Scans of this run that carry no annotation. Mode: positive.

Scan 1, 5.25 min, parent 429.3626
70.0342[9];
84.0511[24];
116.0453[39];
129.0784[100];
130.0625[12];
147.0905[28];
367.1765[12];
371.1824[8];
380.3098[9];
393.3418[8];
398.3158[10];
411.3513[9];
427.1997[9];
429.3625[57]

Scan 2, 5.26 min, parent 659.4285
239.2234[12];
313.2646[15];
314.2670[21];
327.2192[64];
328.2241[14];
339.1834[27];
341.1992[100];
342.2023[27];
343.2141[10];
347.1622[18];
347.6654[10];
355.1786[30];
357.1931[23];
368.2467[12]

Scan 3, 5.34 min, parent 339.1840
81.0397[25];
95.0576[13];
105.0428[15];
107.0601[22];
109.0386[13];
119.0611[29];
133.0764[15];
143.0637[20];
145.0784[24];
149.0726[18];
159.0959[30];
175.0925[18];
257.1371[13];
339.1808[100]

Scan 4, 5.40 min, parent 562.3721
86.0672[1];
104.0804[63];
105.0836[4];
132.0783[21];
133.0810[2];
562.3718[100]

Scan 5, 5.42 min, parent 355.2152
105.0446[10];
143.0607[11];
155.0626[7];
157.0799[13];
159.0947[12];
169.0814[10];
177.0657[7];
181.0792[7];
195.1004[9];
241.1032[9];
243.1240[8];
339.1836[8];
353.2857[8];
355.2161[100]

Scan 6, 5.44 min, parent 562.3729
81.0423[2];
101.0399[1];
104.0804[60];
105.0816[3];
109.0412[2];
132.0778[18];
133.0777[2];
143.0680[1];
163.0526[2];
325.1986[2];
337.1672[1];
377.3010[4];
378.3019[2];
562.3726[100]

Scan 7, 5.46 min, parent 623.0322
289.9307[6];
331.9441[10];
351.9531[6];
393.9648[16];
413.9705[11];
415.9672[13];
455.9838[16];
457.9808[4];
475.9895[18];
477.9865[32];
540.0038[84];
541.0065[7];
558.0159[28];
623.0322[100]

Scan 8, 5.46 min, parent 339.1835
107.0592[5];
119.0593[4];
133.0777[5];
143.0620[7];
148.0968[4];
159.0940[5];
167.0666[3];
174.0602[4];
180.0793[3];
195.0985[3];
211.1340[3];
313.1689[5];
337.1649[18];
339.1845[100]

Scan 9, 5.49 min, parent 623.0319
289.9311[4];
331.9437[8];
351.9510[7];
353.9477[4];
393.9639[17];
413.9715[10];
415.9656[10];
455.9828[14];
475.9905[16];
477.9849[31];
540.0044[81];
541.0076[9];
558.0148[26];
623.0314[100]

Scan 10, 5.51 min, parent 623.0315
289.9315[5];
331.9449[9];
351.9510[6];
393.9647[19];
413.9714[11];
415.9665[9];
455.9837[16];
457.9784[6];
475.9890[16];
477.9844[30];
540.0038[81];
541.0056[10];
558.0159[29];
623.0319[100]

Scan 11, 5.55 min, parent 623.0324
322.1945[15];
322.6965[8];
325.2039[100];
326.2073[6];
331.9442[5];
393.9630[9];
413.9710[7];
415.9664[6];
455.9832[9];
475.9901[10];
477.9849[18];
540.0039[49];
558.0149[15];
623.0313[63]

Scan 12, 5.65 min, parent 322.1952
93.0419[4];
105.0432[4];
107.0593[4];
119.0603[4];
131.0616[4];
133.0771[4];
145.0790[4];
154.0432[5];
161.0521[4];
171.0731[28];
180.0793[66];
189.0853[100];
198.0911[7];
322.1960[16]

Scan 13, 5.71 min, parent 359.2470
119.0607[4];
131.0646[5];
145.0796[5];
147.0588[5];
147.0952[7];
157.0803[7];
161.0739[5];
169.0802[7];
281.1769[4];
341.1695[31];
342.1757[5];
357.1969[13];
357.2320[12];
359.2478[100]

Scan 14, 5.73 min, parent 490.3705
86.0676[2];
104.0801[69];
105.0834[5];
132.0781[20];
133.0830[2];
313.2641[2];
490.3703[100]

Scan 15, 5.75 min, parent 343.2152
91.0256[48];
105.0434[99];
107.0583[61];
119.0598[80];
131.0620[59];
133.0769[50];
145.0776[63];
147.0949[64];
157.0799[52];
159.0949[53];
173.1120[47];
285.2089[53];
341.1974[49];
343.2172[100]

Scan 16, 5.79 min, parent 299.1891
95.0575[54];
105.0430[82];
107.0594[71];
119.0592[94];
121.0768[51];
131.0618[79];
133.0778[67];
145.0787[74];
147.0943[58];
149.0748[67];
159.0957[73];
163.0906[63];
171.0972[54];
175.0930[100]

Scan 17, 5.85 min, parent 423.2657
121.0761[4];
124.9966[13];
149.0715[4];
175.1289[3];
193.0647[13];
211.0771[100];
212.0818[6];
235.1524[10];
337.1879[20];
338.1923[3];
365.2022[4];
405.2533[15];
406.2590[4];
423.2644[28]

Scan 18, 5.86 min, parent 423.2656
105.0427[4];
124.9972[11];
157.0791[3];
193.0666[11];
211.0760[100];
212.0816[8];
235.1496[7];
319.1726[3];
337.1879[20];
338.1915[3];
365.1995[3];
405.2527[13];
421.2226[4];
423.2677[40]

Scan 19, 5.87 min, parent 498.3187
152.0461[7];
277.2044[3];
358.3000[5];
359.1800[3];
374.2942[38];
375.2990[10];
434.3185[31];
435.3195[8];
438.2961[100];
439.2969[32];
440.2973[7];
483.2943[3];
495.3511[3];
498.3187[79]

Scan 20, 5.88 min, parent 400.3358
84.9993[100];
86.0032[8];
93.0434[3];
105.0446[6];
109.0748[3];
133.0790[3];
135.0944[3];
144.0795[21];
239.2236[6];
253.1803[3];
341.2584[17];
342.2617[4];
365.3123[3];
400.3341[90]

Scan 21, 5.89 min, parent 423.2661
124.9971[11];
149.0724[3];
193.0651[13];
211.0773[100];
212.0807[11];
235.1515[10];
319.1803[2];
337.1883[17];
338.1907[4];
405.2535[11];
406.2562[3];
423.2656[34]

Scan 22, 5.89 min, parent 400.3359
84.9993[100];
86.0038[5];
95.0571[6];
144.0773[16];
145.0808[3];
157.0804[4];
171.1180[4];
184.0549[4];
239.2187[4];
339.1844[4];
341.2584[15];
343.1897[3];
398.2644[4];
400.3343[69]

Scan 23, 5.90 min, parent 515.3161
104.0798[7];
132.0783[1];
133.0788[1];
145.0768[2];
185.1173[1];
312.0585[1];
341.1649[1];
359.1814[1];
387.1741[1];
457.2686[4];
473.3540[1];
512.2649[1];
513.3502[2];
515.3160[100]

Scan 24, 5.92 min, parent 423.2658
105.0428[2];
124.9958[12];
149.0726[3];
193.0650[11];
194.0700[2];
211.0776[100];
212.0797[10];
213.0797[2];
235.1512[13];
319.1783[2];
337.1897[19];
338.1909[4];
405.2545[9];
423.2670[39]

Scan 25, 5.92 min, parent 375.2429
107.0616[12];
131.0627[10];
133.0779[10];
181.0843[6];
215.1266[8];
291.0618[8];
294.2680[19];
298.0491[19];
306.0597[7];
313.0806[11];
359.1770[7];
373.1910[19];
373.2321[9];
375.2422[100]

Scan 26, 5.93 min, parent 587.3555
98.9570[58];
109.0038[22];
110.0075[7];
127.0162[15];
154.9866[14];
163.0398[16];
173.0005[10];
261.0234[100];
262.0242[15];
325.1997[11];
341.1661[8];
359.1818[12];
387.1767[7];
585.3721[7]

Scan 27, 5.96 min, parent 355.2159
79.0241[8];
106.0468[8];
119.0596[9];
131.0590[13];
145.0787[18];
165.1055[7];
189.0242[8];
189.0851[14];
197.1180[9];
209.0643[8];
209.1149[10];
289.2360[8];
353.2018[21];
355.2155[100]

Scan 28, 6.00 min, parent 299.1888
105.0432[56];
107.0584[71];
119.0611[59];
133.0774[40];
145.0792[49];
149.0734[33];
157.0794[41];
159.0961[41];
161.0748[32];
163.0905[31];
171.0973[38];
175.0919[100];
183.0981[36];
189.1086[43]

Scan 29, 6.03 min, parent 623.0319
289.9314[5];
331.9431[7];
351.9512[6];
393.9640[15];
413.9699[10];
415.9653[10];
455.9820[16];
457.9787[5];
475.9902[15];
477.9844[32];
540.0043[84];
541.0066[8];
558.0152[27];
623.0316[100]

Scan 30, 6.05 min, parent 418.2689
136.0499[4];
150.0671[7];
155.9873[2];
198.0406[1];
212.0549[2];
218.1344[22];
219.1412[5];
286.2020[4];
287.2076[1];
354.2674[48];
355.2695[10];
356.2766[2];
403.2448[4];
418.2678[100]

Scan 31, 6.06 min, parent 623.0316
289.9315[5];
331.9445[10];
351.9515[5];
393.9643[16];
413.9696[10];
415.9677[11];
455.9825[14];
457.9779[7];
475.9883[18];
477.9852[29];
540.0042[78];
541.0051[9];
558.0140[25];
623.0319[100]

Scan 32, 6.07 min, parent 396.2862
95.0583[20];
108.0217[65];
109.0749[22];
123.0930[21];
135.0928[13];
137.1095[8];
159.0958[9];
196.1516[34];
208.1492[21];
264.2183[20];
276.2219[16];
332.2851[100];
333.2886[25];
343.1870[8]

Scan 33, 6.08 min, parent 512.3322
71.0544[9];
75.0134[22];
85.0721[18];
88.0105[54];
98.9567[100];
106.0234[31];
154.9888[72];
173.0010[42];
185.9973[17];
327.3156[39];
328.3194[9];
407.2845[10];
425.2964[33];
426.3008[9]

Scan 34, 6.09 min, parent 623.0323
289.9317[7];
325.2025[5];
331.9441[10];
351.9524[8];
393.9632[18];
413.9714[11];
415.9671[13];
455.9838[16];
475.9894[19];
477.9854[35];
540.0039[87];
541.0065[10];
558.0145[28];
623.0317[100]

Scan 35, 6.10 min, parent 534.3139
120.9402[7];
189.9689[7];
207.9805[7];
353.2969[4];
367.3109[12];
368.3121[4];
429.2685[24];
430.2713[4];
447.2796[100];
448.2830[26];
449.2841[5];
463.2437[7];
481.2570[4];
534.3138[33]

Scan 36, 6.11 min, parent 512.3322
75.0135[23];
85.0722[20];
88.0108[55];
98.9567[100];
106.0234[41];
154.9889[77];
173.0013[50];
185.9980[19];
327.3156[33];
328.3184[10];
338.2954[14];
407.2857[11];
425.2981[29];
426.2997[9]

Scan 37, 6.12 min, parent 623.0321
289.9315[5];
331.9435[9];
351.9510[6];
393.9645[18];
413.9705[11];
415.9675[11];
455.9829[16];
457.9779[5];
475.9903[18];
477.9845[30];
540.0040[88];
541.0081[10];
558.0150[27];
623.0315[100]

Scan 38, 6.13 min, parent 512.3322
75.0136[17];
85.0722[13];
88.0106[34];
98.9567[100];
106.0231[29];
154.9890[73];
173.0018[30];
185.9977[11];
306.3064[22];
327.3163[27];
338.2963[15];
407.2853[11];
425.2970[24];
478.3242[11]

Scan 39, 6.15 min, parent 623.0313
289.9332[6];
331.9447[9];
351.9505[6];
393.9643[18];
413.9709[11];
415.9677[9];
455.9839[15];
457.9778[5];
475.9886[13];
477.9861[30];
540.0032[79];
541.0074[10];
558.0149[29];
623.0320[100]

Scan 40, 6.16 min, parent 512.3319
75.0129[21];
85.0713[29];
88.0111[38];
98.9563[100];
104.0799[20];
106.0229[42];
154.9889[94];
173.0010[47];
184.0554[15];
185.9997[17];
327.3179[46];
338.2967[24];
407.2865[17];
425.2993[26]

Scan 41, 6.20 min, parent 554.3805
86.0672[7];
104.0804[31];
105.0833[5];
124.9745[11];
181.0070[23];
184.0539[29];
224.0877[19];
240.0856[60];
241.0890[6];
258.0967[100];
259.1019[7];
397.3404[3];
520.3763[36];
521.3756[11]

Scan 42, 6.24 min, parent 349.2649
95.0567[6];
109.0389[13];
121.0769[6];
123.0558[100];
124.0595[11];
135.0567[10];
137.0724[7];
151.0903[11];
179.1238[75];
180.1273[8];
293.1998[84];
294.2025[15];
331.2544[9];
349.2650[72]

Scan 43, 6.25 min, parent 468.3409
75.0137[12];
98.9568[100];
123.9911[11];
142.0045[36];
154.9891[53];
173.0010[26];
294.3046[43];
312.3127[13];
327.3162[47];
387.2148[11];
405.2265[9];
425.2956[39];
426.3053[9];
466.3264[9]

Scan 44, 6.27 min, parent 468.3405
98.9567[15];
142.0037[4];
154.9886[11];
173.0011[5];
294.3039[100];
295.3073[20];
296.3120[3];
312.3163[26];
313.3200[5];
327.3148[4];
392.2865[6];
425.2960[4];
448.3112[5];
466.3252[9]

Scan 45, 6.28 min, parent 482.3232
220.1515[6];
336.3172[5];
337.3184[8];
354.3282[11];
355.3318[22];
356.3330[5];
358.3005[31];
359.3039[12];
418.3224[28];
419.3284[7];
422.3006[100];
423.3032[31];
424.3006[7];
482.3245[57]

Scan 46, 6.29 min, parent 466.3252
98.9571[2];
154.9888[7];
294.3039[100];
295.3069[24];
296.3102[2];
312.3155[23];
313.3183[6];
392.2858[6];
448.3132[6];
466.3248[10]

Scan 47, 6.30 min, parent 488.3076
120.9408[5];
145.9761[5];
176.9724[43];
194.9841[5];
294.3024[3];
312.3121[3];
365.2943[6];
427.2514[7];
445.2638[100];
446.2657[25];
447.2777[14];
448.2826[3];
461.2278[4];
488.3044[10]

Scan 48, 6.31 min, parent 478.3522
168.0495[9];
336.3174[33];
337.3199[10];
354.3280[100];
355.3315[26];
356.3353[3];
422.3016[4]

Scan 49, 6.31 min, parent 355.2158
105.0424[9];
131.0614[7];
135.0552[7];
143.0589[6];
163.0556[9];
169.0532[6];
171.0939[7];
173.1155[12];
175.0920[6];
211.0973[7];
273.0943[7];
297.1346[7];
353.1935[17];
355.2162[100]

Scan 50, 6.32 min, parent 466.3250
84.0514[3];
98.9559[3];
154.9887[5];
294.3039[100];
295.3078[28];
296.3082[3];
312.3165[29];
313.3198[5];
392.2866[6];
448.3155[6];
466.3245[8]

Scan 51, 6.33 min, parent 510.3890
86.0673[9];
104.0802[100];
105.0835[6];
124.9754[18];
166.0420[4];
184.0543[78];
185.0585[5];
510.3888[69]

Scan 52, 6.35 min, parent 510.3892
86.0676[12];
104.0801[100];
105.0838[6];
124.9755[22];
166.0425[4];
184.0544[80];
185.0583[5];
510.3889[59]

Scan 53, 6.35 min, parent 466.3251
84.0529[3];
98.9595[2];
154.9890[4];
294.3036[100];
295.3069[22];
296.3110[2];
312.3166[21];
313.3203[5];
315.1536[5];
392.2866[6];
448.3129[6];
466.3263[10]

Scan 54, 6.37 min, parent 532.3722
86.0668[6];
104.0801[21];
146.9597[6];
151.1283[2];
184.0552[4];
315.1560[3];
447.2758[3];
473.2960[100];
474.2999[29];
475.3060[4];
532.3713[16]

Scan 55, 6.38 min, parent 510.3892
86.0676[13];
98.9562[2];
104.0803[100];
105.0841[6];
124.9757[24];
166.0424[3];
184.0545[83];
185.0590[4];
454.2898[3];
510.3881[61]

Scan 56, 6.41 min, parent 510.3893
85.0724[3];
86.0675[9];
98.9564[2];
102.0640[9];
104.0805[100];
105.0430[2];
105.0839[4];
124.9751[23];
179.1239[2];
181.0052[2];
184.0544[66];
185.0594[3];
508.3674[5];
510.3870[66]

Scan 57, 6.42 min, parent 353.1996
107.0594[9];
118.9596[4];
133.0760[6];
145.0790[5];
171.0706[4];
180.0782[5];
180.1305[5];
181.1325[4];
185.1142[4];
187.1265[4];
189.0786[4];
203.0874[4];
255.1956[4];
353.1992[100]

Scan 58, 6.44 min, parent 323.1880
81.0406[9];
105.0434[10];
107.0585[12];
119.0612[9];
121.0743[8];
133.0811[8];
145.0780[7];
159.0985[10];
171.0748[9];
180.0816[7];
189.0863[13];
207.0548[7];
251.0425[8];
323.1884[100]

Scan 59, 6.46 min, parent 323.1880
95.0581[6];
107.0591[6];
119.0597[7];
122.0806[3];
123.0565[4];
131.0626[4];
145.0775[4];
161.0755[4];
169.0806[4];
180.0783[8];
185.1147[4];
189.0878[6];
279.1151[4];
323.1879[100]

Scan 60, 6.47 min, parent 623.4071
323.1881[100];
324.1914[21];
325.2010[6];
341.1994[20];
342.2032[5];
393.9634[2];
475.9901[2];
477.9855[4];
540.0037[11];
558.0165[3]

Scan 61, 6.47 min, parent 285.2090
105.0425[89];
107.0594[82];
119.0606[91];
131.0615[62];
133.0774[82];
143.0628[64];
145.0784[93];
157.0797[74];
159.0956[87];
171.0967[80];
173.1125[62];
175.0916[79];
283.1927[73];
285.2083[100]

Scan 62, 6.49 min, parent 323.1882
107.0620[7];
109.0711[5];
119.0608[8];
135.0561[8];
147.0944[6];
149.1192[5];
157.0810[7];
167.0194[7];
171.0957[6];
180.0794[6];
189.0879[7];
221.0706[5];
303.1522[6];
323.1878[100]

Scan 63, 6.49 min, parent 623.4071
323.1883[100];
324.1914[22];
325.2030[20];
331.9442[5];
341.1989[18];
393.9643[11];
413.9704[8];
415.9666[7];
455.9834[10];
475.9886[11];
477.9853[21];
540.0040[57];
541.0065[6];
558.0149[19]

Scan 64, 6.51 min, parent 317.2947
75.0144[62];
85.0722[60];
93.0419[78];
105.0433[92];
119.0601[77];
131.0619[62];
133.0782[63];
143.0635[75];
145.0786[100];
147.0934[53];
157.0800[79];
159.0948[74];
161.0758[84];
175.0900[54]

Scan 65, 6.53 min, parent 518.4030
72.9980[2];
104.0802[36];
105.0850[2];
132.0787[17];
135.0969[1];
341.2899[2];
373.2560[4];
385.2713[5];
386.2843[2];
387.2752[2];
403.2941[1];
421.7533[1];
487.7966[2];
518.4027[100]

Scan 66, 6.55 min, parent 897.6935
75.0138[5];
85.0721[3];
93.0265[24];
133.0257[3];
299.2836[5];
317.2947[100];
318.2982[23];
319.3014[2];
395.3084[5];
471.3271[2]

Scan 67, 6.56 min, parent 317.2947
91.0267[41];
93.0406[41];
105.0432[74];
107.0588[74];
119.0603[100];
131.0610[62];
133.0788[66];
143.0625[64];
145.0792[72];
147.0930[52];
157.0794[51];
159.0950[55];
161.0749[50];
171.0968[42]

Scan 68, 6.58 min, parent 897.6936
93.0255[20];
104.0788[6];
155.1575[8];
184.0551[10];
255.2613[7];
317.2949[100];
318.2980[38];
321.3093[7];
395.3071[7];
440.3116[13];
441.3072[6];
471.3243[47];
472.3229[12];
895.5661[10]

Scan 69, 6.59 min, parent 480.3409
98.0687[5];
98.9572[5];
154.9893[4];
172.9996[3];
308.3203[100];
309.3243[28];
310.3248[2];
326.3318[15];
327.3340[4];
406.3012[5];
462.3303[3];
480.3413[9]

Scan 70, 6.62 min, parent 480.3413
98.0686[4];
98.9566[3];
154.9901[4];
233.1027[4];
308.3203[100];
309.3236[25];
326.3322[14];
327.3323[3];
405.2562[2];
406.3034[4];
419.2452[2];
453.2138[2];
462.3306[4];
480.3404[9]

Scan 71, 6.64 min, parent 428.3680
84.9993[84];
86.0033[4];
109.0740[2];
144.0798[13];
145.0816[2];
267.2538[5];
369.2921[19];
370.2946[5];
428.3679[100]

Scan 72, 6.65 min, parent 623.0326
323.1872[28];
325.2029[5];
331.9445[9];
351.9512[7];
393.9643[17];
413.9700[12];
415.9666[9];
455.9814[17];
475.9892[18];
477.9856[28];
540.0034[81];
541.0070[10];
558.0142[25];
623.0313[100]

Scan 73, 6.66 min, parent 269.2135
105.0429[53];
107.0586[61];
119.0611[61];
121.0764[45];
145.0795[100];
147.0955[39];
157.0798[75];
159.0955[64];
161.1118[49];
171.0968[70];
173.1128[51];
199.1308[52];
213.1463[49];
269.2120[82]

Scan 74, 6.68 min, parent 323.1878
81.0395[14];
105.0425[18];
119.0597[17];
123.0553[10];
131.0622[16];
145.0776[13];
147.0939[14];
149.1091[10];
168.9953[12];
175.0933[23];
176.0953[14];
180.0795[24];
189.0844[25];
323.1877[100]

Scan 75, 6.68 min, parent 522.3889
86.0672[17];
104.0803[73];
105.0837[5];
124.9752[32];
166.0418[7];
181.0066[26];
182.0106[2];
184.0545[93];
185.0575[6];
224.0868[3];
240.0846[33];
241.0883[3];
519.2578[2];
522.3889[100]

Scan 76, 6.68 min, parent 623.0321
323.1883[41];
324.1920[8];
325.2033[7];
331.9444[9];
393.9645[16];
413.9709[9];
415.9676[9];
455.9833[16];
475.9896[16];
477.9858[30];
540.0035[77];
541.0054[10];
558.0151[25];
623.0324[100]

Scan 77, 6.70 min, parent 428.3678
84.9992[100];
86.0026[5];
109.0746[2];
144.0790[16];
267.2561[4];
367.1796[3];
369.2920[20];
370.2942[5];
428.3673[100]

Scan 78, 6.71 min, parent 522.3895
86.0668[11];
104.0802[73];
105.0827[4];
124.9752[29];
166.0431[8];
181.0068[21];
184.0540[96];
185.0593[6];
224.0851[3];
240.0855[34];
377.1761[2];
519.2583[12];
520.2596[8];
522.3898[100]

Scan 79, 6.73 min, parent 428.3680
84.9991[81];
86.0031[4];
95.0565[3];
98.9574[7];
121.0748[2];
126.9933[3];
144.0800[13];
145.0813[3];
184.0531[2];
267.2557[5];
367.1798[10];
369.2915[20];
370.2953[4];
428.3679[100]

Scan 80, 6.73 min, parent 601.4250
107.0592[8];
121.0764[7];
135.0566[8];
149.0745[11];
163.0903[12];
175.0922[55];
176.0955[8];
177.1077[13];
189.1087[21];
283.1933[57];
284.1961[13];
301.2048[100];
302.2083[24];
601.4236[8]

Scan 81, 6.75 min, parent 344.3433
74.0293[66];
107.0595[42];
119.0599[47];
133.0773[34];
135.0563[42];
145.0780[39];
149.0739[87];
159.0954[34];
161.0749[36];
175.0918[100];
227.1275[35];
283.1930[97];
342.2322[73];
344.3419[98]

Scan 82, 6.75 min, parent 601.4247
107.0585[10];
121.0760[8];
135.0567[10];
149.0738[13];
163.0910[13];
175.0921[52];
176.0954[6];
177.1082[14];
189.1090[23];
283.1937[65];
284.1965[16];
301.2046[100];
302.2093[22];
601.4227[8]

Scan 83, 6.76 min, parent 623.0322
323.1879[70];
324.1918[15];
325.2016[11];
331.9436[9];
393.9652[15];
413.9706[11];
415.9661[12];
455.9823[17];
475.9901[16];
477.9863[28];
540.0039[81];
541.0058[10];
558.0152[26];
623.0314[100]

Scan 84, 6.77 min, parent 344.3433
74.0294[96];
105.0444[19];
107.0589[19];
119.0612[21];
121.0753[21];
135.0580[20];
145.0798[27];
147.0947[19];
149.0743[38];
171.0970[19];
173.1131[18];
175.0913[49];
283.1929[23];
344.3432[100]

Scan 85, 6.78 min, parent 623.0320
323.1878[21];
331.9440[8];
351.9499[7];
393.9644[14];
413.9706[10];
415.9658[9];
455.9825[14];
457.9771[5];
475.9904[17];
477.9848[30];
540.0039[78];
541.0065[8];
558.0156[28];
623.0320[100]

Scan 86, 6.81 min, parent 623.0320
289.9309[5];
331.9428[8];
351.9509[7];
393.9639[17];
413.9708[10];
415.9657[10];
455.9832[14];
457.9784[4];
475.9901[17];
477.9852[33];
540.0040[76];
541.0060[9];
558.0154[28];
623.0318[100]

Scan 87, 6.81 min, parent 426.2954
98.9569[3];
130.0072[2];
138.0304[5];
139.0377[3];
152.0468[3];
208.1151[3];
211.0760[3];
346.2968[3];
362.2966[18];
363.2992[6];
367.1826[7];
369.2899[3];
411.2688[3];
426.2955[100]

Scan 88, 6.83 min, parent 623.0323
289.9318[6];
331.9446[9];
351.9514[6];
393.9647[14];
413.9716[11];
415.9663[10];
455.9835[14];
457.9784[6];
475.9892[16];
477.9851[33];
540.0037[78];
541.0059[11];
558.0149[25];
623.0319[100]

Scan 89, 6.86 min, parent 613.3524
119.0603[65];
121.0759[86];
133.0771[57];
149.0745[90];
157.0796[82];
159.0963[53];
169.0814[51];
171.0965[52];
173.1116[63];
195.0974[56];
211.1312[83];
221.1145[51];
223.1309[60];
553.3295[100]

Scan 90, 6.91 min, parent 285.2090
105.0432[78];
107.0587[69];
119.0596[71];
133.0773[79];
143.0635[54];
145.0785[100];
147.0947[55];
157.0805[83];
159.0959[78];
171.0973[73];
173.1128[50];
175.0922[70];
227.1641[65];
285.2090[63]

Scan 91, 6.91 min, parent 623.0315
289.9310[5];
331.9443[10];
351.9519[7];
393.9642[18];
413.9712[8];
415.9667[10];
455.9829[15];
457.9791[6];
475.9898[15];
477.9860[30];
540.0044[77];
541.0085[9];
558.0165[23];
623.0317[100]

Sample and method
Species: Sarcophyton glaucum
Mass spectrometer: maXis
Setting: marine, 5-30 m depth
Method: C18 reverse phase, ESI positive, maXis
Material: soft coral, dried
Extract: dichloromethane-methanol (1:1)
Project: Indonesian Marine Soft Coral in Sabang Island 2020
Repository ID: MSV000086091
